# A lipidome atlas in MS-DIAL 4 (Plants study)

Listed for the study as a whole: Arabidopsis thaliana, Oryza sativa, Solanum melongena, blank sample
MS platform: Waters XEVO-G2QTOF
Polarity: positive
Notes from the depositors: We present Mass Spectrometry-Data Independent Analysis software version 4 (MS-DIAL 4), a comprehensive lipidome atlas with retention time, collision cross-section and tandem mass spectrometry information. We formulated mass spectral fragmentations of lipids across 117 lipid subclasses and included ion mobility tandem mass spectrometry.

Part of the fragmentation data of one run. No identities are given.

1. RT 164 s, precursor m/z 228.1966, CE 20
1) 105.067/0.519
2) 120.978/0.444
3) 156.094/1.000
4) 223.285/0.648

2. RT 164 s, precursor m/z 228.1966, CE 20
1) 100.111/0.885
2) 103.003/0.961
3) 106.077/0.769
4) 107.087/0.808
5) 109.100/1.000
6) 109.113/0.692
7) 111.119/0.692
8) 145.103/0.769

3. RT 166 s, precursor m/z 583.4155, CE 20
1) 107.087/0.763
2) 145.103/0.422
3) 151.153/0.439
4) 157.105/1.000
5) 158.115/0.434
6) 159.114/0.861
7) 165.091/0.491
8) 175.146/0.676
9) 208.134/0.670
10) 491.353/0.462

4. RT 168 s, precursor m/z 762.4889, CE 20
1) 137.060/0.107
2) 277.180/1.000
3) 589.007/0.115
4) 589.450/0.751
5) 590.452/0.361
6) 621.474/0.906
7) 622.459/0.402
8) 622.493/0.110
9) 730.460/0.220
10) 762.488/0.585

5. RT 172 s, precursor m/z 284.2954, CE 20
1) 102.083/0.260
2) 102.095/1.000
3) 103.091/0.250
4) 109.100/0.476
5) 117.115/0.234
6) 121.096/0.189
7) 130.126/0.144
8) 167.190/0.189
9) 213.150/0.189

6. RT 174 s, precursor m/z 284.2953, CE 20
1) 102.087/0.900
2) 103.069/1.000
3) 121.102/0.600
4) 185.136/0.933
5) 197.134/0.667
6) 211.247/0.600
7) 246.981/0.966

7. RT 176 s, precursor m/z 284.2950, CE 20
1) 110.571/1.000

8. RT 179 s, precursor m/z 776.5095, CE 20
1) 179.109/0.092
2) 231.168/0.120
3) 277.182/1.000
4) 589.435/0.265
5) 589.453/0.799
6) 590.441/0.354
7) 590.474/0.096
8) 635.485/0.657
9) 636.498/0.121
10) 730.454/0.155

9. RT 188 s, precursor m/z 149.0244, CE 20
1) 108.185/1.000
2) 121.029/0.724
3) 130.069/0.862

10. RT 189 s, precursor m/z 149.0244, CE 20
1) 100.969/1.000

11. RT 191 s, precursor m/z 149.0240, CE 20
1) 143.490/1.000

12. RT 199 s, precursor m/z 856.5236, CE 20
1) 184.073/0.371
2) 334.256/0.363
3) 335.254/0.798
4) 335.269/0.582
5) 336.259/0.766
6) 337.266/0.589
7) 362.276/0.798
8) 515.355/1.000
9) 596.480/0.927
10) 839.355/0.363
